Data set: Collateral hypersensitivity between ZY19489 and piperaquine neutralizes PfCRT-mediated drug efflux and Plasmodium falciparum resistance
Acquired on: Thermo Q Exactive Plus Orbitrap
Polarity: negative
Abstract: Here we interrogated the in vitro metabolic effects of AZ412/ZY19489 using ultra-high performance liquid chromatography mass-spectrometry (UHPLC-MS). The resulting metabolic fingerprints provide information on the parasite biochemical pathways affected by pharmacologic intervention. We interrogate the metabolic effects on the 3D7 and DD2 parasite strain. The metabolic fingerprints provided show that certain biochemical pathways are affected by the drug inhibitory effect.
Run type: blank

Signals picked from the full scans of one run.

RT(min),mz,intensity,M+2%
20.60,554.455,1.4e5,-
20.60,491.350,1.4e5,-
20.60,426.243,1.0e5,-
20.60,324.255,9.0e4,-
20.60,325.250,5.8e4,-
20.61,554.528,3.1e5,-
20.61,467.277,2.2e5,-
20.61,333.227,1.8e5,-
20.61,352.214,1.0e5,-
20.61,380.293,9.1e4,-
20.61,410.365,8.4e4,-
20.61,375.230,7.5e4,-
20.62,464.303,4.3e5,-
20.62,440.258,4.1e5,33
20.62,374.235,2.5e5,-
20.62,363.266,1.5e5,-
20.62,442.293,6.4e4,-
20.63,368.245,5.1e5,-
20.63,254.177,2.1e5,-
20.63,372.276,1.4e5,-
20.63,468.297,7.0e4,-
20.63,483.381,6.3e4,-
20.63,451.291,5.6e4,-
20.63,487.376,5.5e4,-
20.64,254.249,2.9e5,-
20.64,423.287,2.7e5,-
20.64,495.454,1.4e5,-
20.64,267.197,1.1e5,-
20.64,326.198,9.1e4,-
20.64,295.240,8.1e4,-
20.64,381.350,7.2e4,-
20.64,434.303,6.4e4,-
20.64,540.475,6.3e4,-
20.64,416.358,6.2e4,-
20.64,359.292,5.8e4,-
20.65,441.371,2.4e5,-
20.65,303.238,9.7e4,-
20.65,429.277,9.0e4,-
20.66,378.229,4.6e5,-
20.66,407.292,3.9e5,-
20.66,439.355,2.3e5,-
20.66,313.182,1.3e5,-
20.66,537.392,1.1e5,-
20.66,373.263,7.3e4,-
20.66,428.266,6.3e4,-
20.66,414.299,6.1e4,-
20.67,362.271,3.0e5,-
20.67,493.329,2.7e5,-
20.67,398.292,2.5e5,-
20.67,475.319,2.4e5,-
20.67,408.240,1.5e5,-
20.67,429.326,1.0e5,-
20.67,392.282,8.6e4,-
20.67,469.284,8.3e4,-
20.67,455.269,6.9e4,-
20.67,456.345,6.0e4,-
20.68,446.275,3.9e5,17
20.68,366.266,2.3e5,-
20.68,445.278,1.8e5,-
20.68,401.258,1.3e5,-
20.68,437.376,1.2e5,-
20.68,400.308,1.2e5,-
20.68,421.280,9.9e4,-
20.68,345.240,9.2e4,-
20.68,480.317,7.4e4,-
20.68,352.323,7.0e4,-
20.68,429.240,6.5e4,-
20.69,305.176,5.0e5,-
20.69,477.370,7.8e4,-
20.70,484.413,3.0e5,-
20.70,290.177,1.1e5,-
20.70,426.287,8.9e4,-
20.70,334.203,8.4e4,-
20.70,358.239,8.2e4,-
20.70,523.340,5.6e4,-
20.71,460.308,4.5e5,-
20.71,400.286,1.8e5,-
20.71,439.274,1.7e5,-
20.71,369.313,1.2e5,-
20.71,269.224,1.1e5,-
20.71,416.322,1.0e5,-
20.71,299.223,9.0e4,-
20.71,382.276,7.6e4,-
20.71,403.274,6.6e4,-
20.71,536.407,6.1e4,-
20.72,479.313,2.6e5,-
20.72,328.286,1.7e5,-
20.72,389.282,1.7e5,-
20.72,535.376,1.1e5,-
20.72,399.360,1.1e5,-
20.72,263.166,8.8e4,-
20.72,446.292,8.3e4,-
20.72,468.345,8.2e4,-
20.72,466.293,8.1e4,-
20.72,391.297,6.1e4,-
20.73,433.357,1.1e5,-
20.73,397.381,8.0e4,-
20.73,535.340,5.6e4,-
20.75,552.475,7.6e4,-
20.75,533.433,7.3e4,-
20.75,453.290,6.7e4,-
20.76,271.228,4.5e5,-
20.76,477.334,3.4e5,-
20.76,256.192,2.2e5,-
20.76,390.339,1.7e5,-
20.76,346.261,1.3e5,-
20.76,512.287,7.5e4,-
20.77,323.235,3.0e5,-
20.77,420.361,2.5e5,-
20.77,441.407,2.2e5,-
20.77,344.224,1.9e5,-
20.77,473.219,1.8e5,-
20.77,467.386,1.6e5,-
20.77,365.318,1.0e5,-
20.77,480.297,9.4e4,-
20.77,391.275,9.1e4,-
20.77,524.444,8.0e4,-
20.77,407.256,7.3e4,-
20.77,460.248,7.0e4,-
20.77,438.306,6.7e4,-
20.77,420.324,6.7e4,-
20.77,433.321,6.2e4,-
20.77,496.413,6.0e4,-
20.77,444.390,5.6e4,-
20.78,452.303,3.9e5,-
20.78,401.303,3.6e5,-
20.78,438.287,3.1e5,-
20.78,428.258,2.9e5,45
20.78,451.355,2.0e5,-
20.78,455.277,1.4e5,-
20.78,329.245,1.2e5,-
20.78,556.434,1.1e5,-
20.78,382.297,7.9e4,-
20.78,363.303,7.8e4,-
20.78,461.324,6.3e4,-
20.78,415.297,5.6e4,-
20.79,392.245,2.2e5,-
20.79,331.240,9.6e4,-
20.79,332.260,9.4e4,-
20.79,428.322,9.1e4,-
20.79,261.198,7.7e4,-
20.79,454.330,7.1e4,-
20.79,496.340,6.6e4,-
20.79,258.208,6.1e4,-
20.80,307.240,6.9e4,-
20.81,440.314,2.0e5,-
20.81,399.266,6.5e4,-
20.82,283.240,8.1e4,-
20.82,403.238,8.1e4,-
20.82,400.291,5.8e4,-
20.83,252.161,3.6e5,-
20.83,360.240,3.1e5,-
20.83,498.429,1.9e5,-
20.83,450.306,1.7e5,-
20.83,297.244,1.4e5,-
20.83,367.297,1.3e5,-
20.83,447.362,9.4e4,-
20.83,479.350,9.3e4,-
20.83,333.256,9.0e4,-
20.83,388.251,8.9e4,-
20.83,521.360,7.1e4,-
20.83,487.376,6.7e4,-
20.83,531.345,6.5e4,-
20.83,307.042,6.3e4,-
20.83,345.255,6.3e4,-
20.83,329.282,6.0e4,-
20.84,383.293,2.9e5,-
20.84,415.355,2.3e5,-
20.84,354.313,1.7e5,-
20.84,493.365,1.2e5,-
20.84,485.280,1.1e5,-
20.84,388.287,1.0e5,-
20.84,390.290,9.3e4,-
20.84,321.255,7.4e4,-
20.84,268.229,7.3e4,-
20.84,476.386,6.4e4,-
20.84,467.277,6.2e4,-
20.85,430.301,1.1e5,-
20.85,390.249,9.6e4,-
20.86,346.240,3.4e5,-
20.86,440.258,1.6e5,31
20.86,272.224,1.4e5,-
20.86,485.433,7.3e4,-
20.86,372.232,6.5e4,-
20.86,440.303,5.8e4,-
20.86,357.277,5.3e5,-
20.86,450.287,2.9e5,-
20.86,456.390,2.5e5,-
20.86,489.334,1.3e5,-
20.86,361.264,1.3e5,-
20.86,325.287,1.2e5,-
20.86,426.243,8.1e4,-
20.86,362.247,7.0e4,-
20.86,337.258,6.7e4,-
20.86,330.208,6.2e4,-
20.86,250.145,5.9e4,-
20.87,475.263,7.5e4,-
20.88,441.370,3.1e5,-
20.88,381.350,8.1e4,-
20.88,346.203,7.5e4,-
20.88,395.256,5.7e4,-
20.89,279.164,4.9e5,-
20.89,430.282,3.8e5,-
20.89,361.272,1.2e5,-
20.89,470.397,6.0e4,-
20.90,452.339,2.7e5,-
20.90,414.287,1.7e5,-
20.90,262.182,1.5e5,-
20.90,468.345,7.8e4,-
20.90,317.213,6.8e4,-
20.90,473.324,6.0e4,-
20.91,372.255,1.1e5,-
20.91,431.305,8.7e4,-
20.91,451.391,6.8e4,-
20.91,555.531,6.2e4,-
20.91,447.336,6.1e4,-
20.91,391.297,5.6e4,-
20.92,357.240,3.6e5,-
20.92,473.360,9.0e4,-
20.92,461.316,6.4e4,-
20.93,419.293,5.0e5,-
20.93,379.261,2.8e5,-
20.93,439.282,2.1e5,-
20.93,547.359,2.0e5,36
20.93,411.360,1.9e5,-
20.93,546.363,9.5e4,-
20.93,279.197,9.4e4,-
20.93,287.234,7.6e4,-
20.93,410.365,7.3e4,-
20.93,475.393,6.7e4,-
20.93,484.304,5.9e4,-
20.93,387.243,5.7e4,-
20.93,501.335,5.5e4,-
20.94,337.287,4.5e5,-
20.94,481.329,3.7e5,-
20.94,376.250,2.2e5,-
20.94,582.523,1.1e5,-
20.94,459.300,9.6e4,-
20.94,373.264,9.2e4,-
20.94,331.240,8.2e4,-
20.94,395.264,7.5e4,-
20.94,428.350,6.7e4,-
20.94,384.296,6.6e4,-
20.94,485.397,6.3e4,-
20.94,486.392,6.0e4,-
20.96,389.246,1.8e5,-
20.96,569.232,1.0e5,-
20.97,258.208,4.0e5,-
20.97,309.219,3.0e5,-
20.97,421.381,2.3e5,-
20.97,466.366,1.8e5,-
20.97,471.300,1.4e5,-
20.97,440.322,1.1e5,-
20.97,364.233,1.0e5,-
20.97,430.329,9.0e4,-
20.97,350.282,7.9e4,-
20.97,496.293,7.3e4,-
20.97,514.460,6.6e4,-
20.97,275.169,6.3e4,-
20.97,498.320,6.2e4,-
20.97,363.237,5.8e4,-
20.97,454.318,5.7e4,-
20.98,293.188,2.3e5,-
20.98,410.292,1.1e5,-
20.98,469.438,9.7e4,-
20.98,258.150,7.7e4,-
20.98,451.428,7.1e4,-
20.99,403.297,3.3e5,-
20.99,435.324,1.5e5,-
20.99,484.348,1.2e5,-
20.99,416.322,8.2e4,-
21.00,439.319,4.1e5,-
21.00,353.201,3.8e5,-
21.00,279.233,2.5e5,-
21.00,440.258,2.4e5,31
21.00,374.235,1.8e5,-
21.00,485.280,1.4e5,-
21.00,469.329,1.4e5,-
21.00,433.357,1.1e5,-
21.00,283.228,9.3e4,-
21.00,467.277,9.1e4,-
21.00,512.298,8.4e4,-
21.00,470.361,7.9e4,-
21.00,439.391,7.9e4,-
21.00,290.224,7.0e4,-
21.01,376.323,3.4e5,-
21.01,334.287,1.9e5,-
21.01,380.282,1.8e5,-
21.01,473.397,1.4e5,-
21.01,542.455,1.1e5,-
21.01,397.381,9.2e4,-
21.01,263.166,6.8e4,-
21.02,413.376,3.9e5,-
21.02,455.350,3.4e5,-
21.02,452.303,2.5e5,-
21.02,269.213,2.4e5,-
21.02,382.297,1.1e5,-
21.02,320.260,5.5e4,-
21.03,389.252,3.5e5,32
21.03,314.271,2.2e5,-
21.03,366.227,1.2e5,-
21.03,428.258,1.2e5,-
21.03,455.277,7.0e4,-
21.03,398.282,6.3e4,-
21.03,460.291,5.9e4,-
21.03,290.213,5.9e4,-
21.05,404.301,9.9e4,-
21.05,456.353,8.4e4,-
21.05,327.266,5.6e4,-
21.06,526.460,4.1e5,-
21.06,360.219,3.8e5,-
21.06,401.339,3.7e5,-
21.06,424.392,3.4e5,-
21.06,452.387,2.4e5,-
21.06,269.249,2.1e5,-
21.06,390.339,1.7e5,-
21.06,319.228,1.5e5,-
21.06,341.318,1.4e5,-
21.06,408.240,8.5e4,-
21.06,279.197,8.2e4,-
21.06,381.338,6.9e4,-
21.06,416.303,6.9e4,-
21.06,498.392,6.5e4,-
21.06,505.366,6.3e4,-
21.06,373.308,6.1e4,-
21.07,269.224,1.5e5,-
21.07,484.413,1.3e5,-
21.07,510.428,1.1e5,-
21.07,310.239,8.8e4,-
21.07,316.229,6.7e4,-
21.07,457.318,5.9e4,-
21.08,445.308,2.6e5,-
21.08,428.314,2.4e5,-
21.08,395.365,1.2e5,-
21.08,658.592,1.2e5,-
21.08,272.166,1.1e5,-
21.08,413.275,7.5e4,-
21.08,448.308,6.1e4,-
21.08,538.423,5.6e4,-
21.09,475.263,4.3e5,-
21.09,407.329,3.0e5,-
21.09,409.345,1.4e5,-
21.09,458.361,7.6e4,-
21.10,397.228,1.9e5,-
21.10,360.255,6.9e4,-
21.11,554.528,1.9e5,-
21.11,402.266,1.9e5,-
21.11,503.350,9.4e4,-
21.11,808.515,8.9e4,-
21.11,325.251,7.8e4,-
21.11,255.197,7.1e4,-
21.11,473.303,6.9e4,-
21.11,344.301,6.4e4,-
21.12,836.547,2.7e5,-
21.12,482.361,2.4e5,-
21.12,771.520,2.0e5,-
21.12,410.365,1.2e5,-
21.12,630.525,1.0e5,-
21.12,554.491,9.8e4,-
21.12,313.239,9.2e4,-
21.12,431.305,7.0e4,-
21.12,761.536,6.2e4,-
21.12,438.324,6.2e4,-
21.12,435.360,5.8e4,-
21.13,357.277,3.3e5,-
21.13,569.511,3.0e5,-
21.13,411.324,1.9e5,-
21.13,454.355,1.9e5,-
21.13,263.213,1.5e5,-
21.13,421.228,1.5e5,-
21.13,359.235,1.2e5,-
21.13,476.321,1.1e5,-
21.13,610.591,1.0e5,-
21.13,458.350,7.9e4,-
21.13,458.316,7.7e4,-
21.13,422.340,7.2e4,-
21.13,432.314,6.7e4,-
21.13,337.259,6.1e4,-
21.13,390.230,5.5e4,-
21.14,342.266,2.3e5,-
21.14,275.166,2.2e5,-
21.14,477.317,2.0e5,-
21.15,413.340,4.0e5,-
21.15,330.208,7.2e4,-
21.15,364.262,5.6e4,-
21.16,333.208,1.7e5,-
21.16,362.271,1.4e5,-
21.16,347.235,1.3e5,-
21.16,441.254,1.0e5,-
21.16,471.300,5.6e4,-
21.17,271.228,1.6e5,-
21.17,528.475,1.2e5,-
21.17,550.460,1.1e5,-
21.17,455.270,7.7e4,-
21.17,276.161,5.9e4,-
21.17,496.293,5.7e4,-
21.18,376.323,5.1e5,-
21.18,305.213,1.8e5,-
21.18,308.224,1.1e5,-
21.18,483.309,9.6e4,-
